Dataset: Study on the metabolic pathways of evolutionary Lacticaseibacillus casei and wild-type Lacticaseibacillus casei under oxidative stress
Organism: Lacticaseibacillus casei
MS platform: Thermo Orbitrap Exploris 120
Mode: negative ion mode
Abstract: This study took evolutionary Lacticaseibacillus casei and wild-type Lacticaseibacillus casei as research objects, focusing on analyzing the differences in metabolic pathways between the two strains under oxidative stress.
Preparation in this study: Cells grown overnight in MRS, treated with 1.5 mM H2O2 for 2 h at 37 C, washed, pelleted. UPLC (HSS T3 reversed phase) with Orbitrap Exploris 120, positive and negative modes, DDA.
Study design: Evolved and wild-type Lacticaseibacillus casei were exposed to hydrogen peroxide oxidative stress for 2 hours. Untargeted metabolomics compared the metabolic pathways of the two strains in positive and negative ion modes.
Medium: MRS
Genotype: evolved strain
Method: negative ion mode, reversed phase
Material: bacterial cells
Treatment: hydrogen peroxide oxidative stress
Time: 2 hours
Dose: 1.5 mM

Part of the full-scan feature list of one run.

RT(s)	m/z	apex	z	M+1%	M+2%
328	91.004	9.1e5	-	-	-
328	101.024	6.5e5	-	-	-
328	128.035	8.1e5	-	-	-
328	118.933	5.7e5	-	-	-
329	116.922	5.8e5	-	-	-
329	581.138	1.3e6	1	28	-
329	299.730	5.3e5	-	-	-
330	351.231	9.1e5	1	23	36
330	383.241	5.2e5	1	25	-
330	415.179	3.9e5	-	-	-
331	75.009	1.9e6	-	-	-
331	99.926	8.1e5	-	-	-
331	272.093	4.5e5	1	21	-
331	118.927	1.6e6	-	-	-
331	383.223	4.1e5	-	-	-
332	98.939	2.0e6	-	-	-
333	745.076	9.8e5	1	41	11
333	717.081	8.2e5	1	29	-
333	635.122	7.5e5	1	22	31
333	295.140	3.1e6	1	13	5
333	645.151	2.4e6	1	23	-
333	87.009	1.9e6	-	-	-
333	285.111	9.4e5	-	-	-
333	407.247	8.6e5	1	36	-
333	249.135	7.9e5	-	-	-
333	327.254	4.6e5	1	23	-
333	287.109	3.9e5	-	-	-
333	349.060	1.1e6	1	24	-
333	373.999	8.7e5	1	20	55
334	98.939	2.1e6	-	-	-
334	114.934	2.6e6	-	-	-
335	597.133	1.0e6	1	19	-
335	355.249	2.1e6	1	21	-
336	809.088	3.2e6	1	33	10
336	709.163	1.8e6	1	26	-
336	781.093	8.9e5	1	38	-
336	699.134	4.0e5	-	-	-
337	761.070	5.2e5	1	33	-
337	661.145	1.1e6	1	21	-
337	163.897	4.6e5	-	-	-
338	774.179	5.0e5	-	-	-
338	845.106	8.1e5	1	40	14
338	863.072	4.1e5	1	50	40
338	129.936	4.1e5	-	-	-
339	118.933	5.1e5	-	-	-
339	338.761	4.3e5	-	-	-
340	825.083	1.2e6	1	35	9
340	725.158	8.6e5	1	25	-
340	909.118	7.7e5	1	39	-
340	91.004	7.4e5	-	-	-
341	173.926	4.4e5	-	-	-
342	128.035	6.9e5	-	-	-
342	789.170	5.8e5	1	32	-
342	889.096	1.3e6	1	39	-
342	973.131	6.5e5	1	38	-
342	540.330	4.5e5	1	28	-
342	525.284	4.2e5	-	-	-
342	239.067	1.3e6	1	13	-
342	146.939	5.1e5	-	-	-
343	114.934	2.0e6	-	-	-
343	293.212	1.5e6	1	20	-
343	953.108	1.1e6	1	37	11
343	853.183	4.8e5	1	37	-
344	311.223	1.3e6	1	25	-
344	690.509	6.0e5	-	-	-
345	162.839	4.7e5	-	-	-
345	118.927	1.4e6	-	-	-
345	98.939	2.2e6	-	-	-
345	773.176	1.8e6	-	-	-
345	100.936	7.0e5	1	11	45
345	283.170	6.9e5	1	20	-
345	410.177	5.2e5	1	26	-
345	917.195	4.4e5	-	-	-
346	645.027	3.9e5	-	-	-
346	339.254	2.0e6	1	21	-
346	717.530	4.2e5	-	-	-
346	400.148	1.6e6	-	-	-
346	75.009	1.6e6	-	-	-
346	155.866	1.0e6	-	-	-
346	427.306	9.5e5	1	28	-
346	825.083	3.9e5	1	37	-
347	383.280	1.4e6	1	29	-
347	116.921	8.6e5	-	-	-
347	471.333	5.5e5	1	28	-
347	725.158	4.7e5	-	-	-
347	257.847	4.6e5	-	-	-
347	201.802	2.7e6	1	3	-
347	837.188	2.0e6	1	33	-
347	442.090	1.6e6	1	22	82
347	355.228	1.4e6	1	24	-
347	182.989	9.9e5	-	-	-
347	190.928	7.2e5	-	-	-
347	827.159	5.3e5	1	29	41
347	402.144	5.2e5	-	-	-
347	114.934	2.5e6	-	-	-
347	381.174	2.2e6	1	37	5
347	153.869	1.6e6	-	-	-
347	193.816	1.3e6	-	-	-
347	207.837	7.3e5	-	-	-
347	205.840	6.5e5	-	-	-
347	446.084	4.7e5	-	-	-
347	401.150	4.2e5	-	-	-
348	716.525	9.2e5	-	-	-
348	889.096	6.4e5	-	-	-
348	725.397	6.3e5	1	40	-
348	198.808	6.1e5	-	-	-
348	233.155	3.2e6	1	17	-
348	98.939	2.4e6	-	-	-
348	891.172	5.9e5	1	36	34
348	789.171	4.9e5	-	-	-
348	901.200	1.9e6	1	32	8
349	243.197	9.1e5	1	15	-
349	357.264	4.3e5	-	-	-
349	294.182	3.8e5	-	-	-
349	116.921	8.7e5	-	-	-
349	421.226	4.7e5	1	32	-
349	853.183	3.9e5	-	-	-
350	953.108	8.1e5	1	44	-
350	955.184	5.6e5	-	-	-
350	965.213	1.3e6	1	33	-
350	75.009	1.6e6	-	-	-
350	87.009	1.3e6	-	-	-
350	554.318	7.5e5	-	-	-
352	457.211	9.1e5	1	27	9
352	297.244	7.3e5	1	21	-
352	574.045	4.4e5	1	22	41
352	572.048	4.2e5	-	-	-
352	447.183	3.9e5	1	30	37
352	553.315	2.3e6	-	-	-
352	293.179	2.1e6	-	-	-
352	748.522	5.9e5	-	-	-
352	393.195	4.2e5	-	-	-
353	325.184	1.5e6	1	23	-
353	75.009	1.5e6	-	-	-
354	384.182	4.3e5	1	28	-
354	98.939	2.3e6	-	-	-
356	313.239	6.7e5	1	26	-
356	118.927	1.1e6	-	-	-
356	314.140	7.7e5	1	23	-
357	269.212	7.7e5	1	18	-
358	677.476	4.7e5	-	-	-
359	116.922	6.7e5	-	-	-
359	75.009	1.4e6	-	-	-
361	773.534	5.3e5	-	-	-
361	691.488	5.2e5	-	-	-
361	473.283	2.0e6	1	30	7
361	118.927	1.1e6	-	-	-
361	509.289	8.1e5	1	30	-
361	409.311	5.6e5	1	29	-
361	173.926	5.3e5	-	-	-
361	129.936	4.2e5	-	-	-
361	102.932	1.8e6	-	-	-
361	160.842	5.0e5	-	-	-
361	119.908	4.6e5	-	-	-
361	118.933	4.1e5	-	-	-
362	196.811	5.0e5	-	-	-
362	408.035	3.8e5	-	-	-
362	742.540	7.2e5	-	-	-
362	116.921	9.7e5	1	9	-
362	722.506	4.0e5	-	-	-
363	472.043	5.5e5	1	25	101
363	436.067	9.3e5	1	23	52
363	537.328	7.6e5	1	25	-
363	411.127	6.0e5	1	23	-
363	379.189	3.9e5	1	23	-
364	87.009	1.2e6	-	-	-
365	337.143	5.8e5	1	24	40
365	347.171	1.4e6	1	27	-
365	75.009	1.2e6	-	-	-
366	297.186	5.5e5	1	17	-
366	100.929	4.1e5	-	-	-
367	75.009	1.2e6	-	-	-
368	249.150	1.2e6	1	22	-
368	356.187	4.8e5	1	27	-
369	118.927	1.0e6	-	-	-
369	367.246	1.0e6	1	19	-
369	335.236	5.8e5	1	17	34
369	399.184	1.0e6	1	29	-
369	435.234	3.8e5	-	-	-
371	371.223	7.0e5	1	28	-
372	102.938	4.1e5	-	-	-
372	563.344	1.1e6	1	25	-
372	100.929	4.1e5	-	-	-
372	325.217	3.8e5	1	23	-
373	337.187	1.4e6	1	27	-
373	327.158	3.9e5	-	-	-
374	102.932	1.7e6	-	-	-
374	291.182	3.8e5	-	-	-
374	98.939	3.1e6	-	-	-
374	128.010	5.9e5	-	-	-
376	323.154	5.0e5	-	-	-
377	100.929	4.3e5	-	-	-
377	379.234	4.2e5	1	20	-
378	102.938	3.9e5	-	-	-
378	129.019	6.6e5	-	-	-
379	98.939	3.2e6	-	-	-
379	118.927	1.0e6	-	-	-
380	100.929	5.2e5	-	-	-
380	295.228	4.4e5	1	27	-
380	102.938	4.7e5	-	-	-
380	100.929	5.9e5	-	-	-
381	271.228	5.0e5	-	-	-
381	118.927	1.1e6	-	-	-
381	102.932	2.1e6	-	-	-
381	397.169	5.0e5	1	23	-
381	102.938	4.7e5	-	-	-
382	100.936	1.4e6	-	-	-
382	328.155	5.4e5	1	20	-
383	102.932	2.0e6	-	-	-
383	370.202	5.6e5	1	29	-
383	102.938	4.6e5	-	-	-
386	75.009	1.1e6	-	-	-
386	116.922	8.6e5	-	-	-
387	102.932	2.3e6	-	-	-
388	100.930	5.1e5	-	-	-
388	297.244	5.9e5	1	22	-
389	118.927	1.2e6	-	-	-
389	116.921	1.1e6	-	-	-
389	128.035	6.1e5	-	-	-
389	100.929	4.9e5	-	-	-
389	431.259	4.2e5	1	33	-
390	102.932	2.3e6	-	-	-
390	100.929	5.5e5	-	-	-
390	603.488	4.2e5	-	-	-
391	305.197	1.5e6	1	16	-
391	341.174	1.3e6	1	16	37
391	317.197	2.3e6	1	16	-
391	102.938	6.3e5	-	-	-
391	116.922	8.8e5	1	10	-
391	417.123	6.7e5	1	36	-
392	87.009	9.7e5	-	-	-
393	89.024	3.2e6	-	-	-
393	100.929	4.8e5	-	-	-
393	128.929	7.4e5	-	-	-
393	102.938	5.7e5	-	-	-
394	128.010	7.3e5	-	-	-
394	271.228	4.4e5	-	-	-
395	116.922	9.0e5	-	-	-
395	455.232	7.6e5	1	35	-
395	89.024	3.3e6	-	-	-
395	564.345	1.0e6	1	32	-
395	409.226	9.1e5	1	24	-
395	100.929	5.7e5	-	-	-
395	445.203	4.8e5	1	40	42
396	102.938	6.0e5	-	-	-
397	87.009	8.4e5	-	-	-
397	128.035	5.5e5	-	-	-
397	84.939	4.8e5	-	-	-
398	89.024	2.9e6	-	-	-
400	378.301	1.1e6	1	24	-
400	128.929	8.9e5	-	-	-
400	118.927	1.1e6	-	-	-
401	100.929	5.9e5	-	-	-
401	491.342	1.9e6	-	-	-
401	116.922	9.2e5	-	-	-
402	492.344	7.6e5	-	-	-
403	89.024	3.0e6	-	-	-
403	89.024	2.9e6	-	-	-
404	102.932	2.6e6	-	-	-
404	102.957	6.8e5	-	-	-
404	100.930	6.4e5	-	-	-
404	116.921	1.1e6	-	-	-
404	102.938	5.5e5	-	-	-
405	100.929	6.8e5	-	-	-
406	451.274	1.1e6	1	38	11
406	102.938	5.3e5	-	-	-
406	497.279	7.5e5	1	36	15
407	102.938	5.4e5	-	-	-
408	426.301	1.3e6	1	27	-
408	118.927	1.0e6	-	-	-
408	116.932	7.8e5	-	-	-
408	89.024	2.9e6	-	-	-
409	102.932	2.5e6	-	-	-
409	116.921	1.1e6	-	-	-
410	102.938	5.2e5	-	-	-
410	118.927	9.9e5	-	-	-
411	407.266	8.0e5	1	35	-
412	392.317	2.5e6	1	26	4
412	118.927	1.0e6	-	-	-
414	100.929	6.5e5	-	-	-
414	198.865	4.4e5	-	-	-
416	102.938	6.8e5	-	-	-
416	310.842	5.9e5	-	-	-
417	398.132	1.4e6	1	27	30
417	440.075	1.3e6	1	21	101
417	128.010	8.8e5	-	-	-
417	801.574	5.6e5	-	-	-
417	169.834	4.0e5	-	-	-
417	99.926	1.4e6	-	-	-
417	444.069	4.4e5	-	-	-
417	215.033	3.9e5	-	-	-
417	128.929	1.2e6	-	-	-
417	743.605	7.5e5	-	-	-
417	113.926	7.5e5	-	-	-
417	684.615	6.7e5	-	-	-
417	642.397	4.1e5	1	51	-
418	132.923	3.2e6	-	-	-
418	142.929	3.0e6	-	-	-
418	728.641	2.7e6	1	48	-
418	726.626	2.0e6	1	53	-
418	718.614	1.3e6	1	47	-
418	714.625	9.0e5	1	52	-
418	740.641	5.1e5	1	63	-
418	133.924	4.4e5	-	-	-
418	704.595	4.3e5	1	57	59
418	180.973	4.2e5	-	-	-
418	755.660	4.0e5	-	-	-
418	742.656	3.8e5	-	-	-
418	423.327	1.2e6	1	40	7
418	800.571	9.1e5	-	-	-
418	602.483	1.3e6	-	-	-
418	716.597	1.2e6	1	60	-
418	429.195	1.1e6	1	31	-
418	128.010	9.1e5	-	-	-
418	712.646	7.0e5	1	52	-
418	377.164	5.6e5	-	-	-
419	132.923	2.9e6	-	-	-
419	135.895	2.3e6	-	-	-
419	132.900	1.1e6	-	-	-
419	813.612	6.1e5	-	-	-
419	384.936	3.9e5	-	-	-
419	118.927	1.3e6	-	-	-
419	137.892	7.4e5	-	-	-
419	720.611	5.5e5	1	46	-
419	492.109	4.1e5	-	-	-
419	702.617	3.8e5	-	-	-
419	165.019	6.6e5	-	-	-
419	798.555	6.2e5	-	-	-
419	132.868	1.1e6	-	-	-
419	710.631	4.8e5	-	-	-
419	458.094	4.4e5	-	-	-
420	114.934	2.5e6	-	-	-
420	814.614	4.5e5	-	-	-
420	754.657	6.4e5	-	-	-
420	733.503	4.2e5	-	-	-
421	184.916	1.1e6	-	-	-
421	720.376	8.1e5	1	72	-
421	416.151	7.8e5	-	-	-
421	667.465	5.5e5	-	-	-
421	101.936	4.3e5	-	-	-
421	603.465	4.0e5	-	-	-
421	763.147	3.9e5	-	-	-
421	102.932	3.1e6	-	-	-
421	423.260	2.8e6	1	21	-
421	142.929	2.6e6	-	-	-
421	396.225	1.2e6	-	-	-
421	799.558	5.7e5	-	-	-
421	275.151	5.3e5	-	-	-
421	685.618	3.9e5	-	-	-
421	418.245	1.4e6	1	19	-
421	409.245	1.2e6	-	-	-
421	94.809	1.0e6	-	-	-
421	84.939	9.7e5	-	-	-
421	421.245	7.9e5	-	-	-
421	431.160	6.9e5	-	-	-
421	730.647	6.7e5	-	-	-
421	589.451	6.7e5	-	-	-
421	707.487	6.2e5	-	-	-
421	202.882	5.0e5	-	-	-
421	533.079	4.7e5	-	-	-
421	102.957	1.1e6	-	-	-
422	380.263	5.3e5	-	-	-
422	104.954	4.8e5	-	-	-
423	222.841	7.1e5	-	-	-
423	100.930	5.0e5	-	-	-
424	100.929	7.1e5	-	-	-
424	380.160	4.8e5	-	-	-
425	102.932	2.8e6	-	-	-
425	89.024	2.4e6	-	-	-
425	710.631	4.0e5	1	54	-
425	246.981	9.5e5	-	-	-
425	473.306	1.1e6	1	37	-
426	183.934	4.9e5	-	-	-
427	116.921	1.1e6	-	-	-
427	118.927	1.0e6	-	-	-
427	212.911	4.6e5	-	-	-
427	102.932	2.5e6	-	-	-
427	100.929	6.5e5	-	-	-
428	284.841	1.7e6	-	-	-
428	306.823	4.7e5	1	24	-
429	116.922	7.4e5	1	12	-
429	102.938	6.2e5	-	-	-
430	380.317	4.9e5	1	34	-
430	248.961	9.5e5	-	-	-
430	100.938	7.6e5	-	-	-
430	100.930	6.8e5	-	-	-
431	306.919	3.8e5	-	-	-
431	116.922	7.6e5	-	-	-
431	384.935	4.6e5	-	-	-
431	691.368	3.9e5	-	-	-
432	316.948	7.8e5	-	-	-
432	102.932	2.7e6	-	-	-
433	118.927	1.3e6	-	-	-
433	128.929	9.2e5	-	-	-
433	342.873	4.5e5	-	-	-
433	102.932	2.6e6	-	-	-
434	100.929	7.6e5	-	-	-
434	180.973	4.4e5	-	-	-
435	256.846	1.7e6	-	-	-
435	75.009	7.5e5	-	-	-
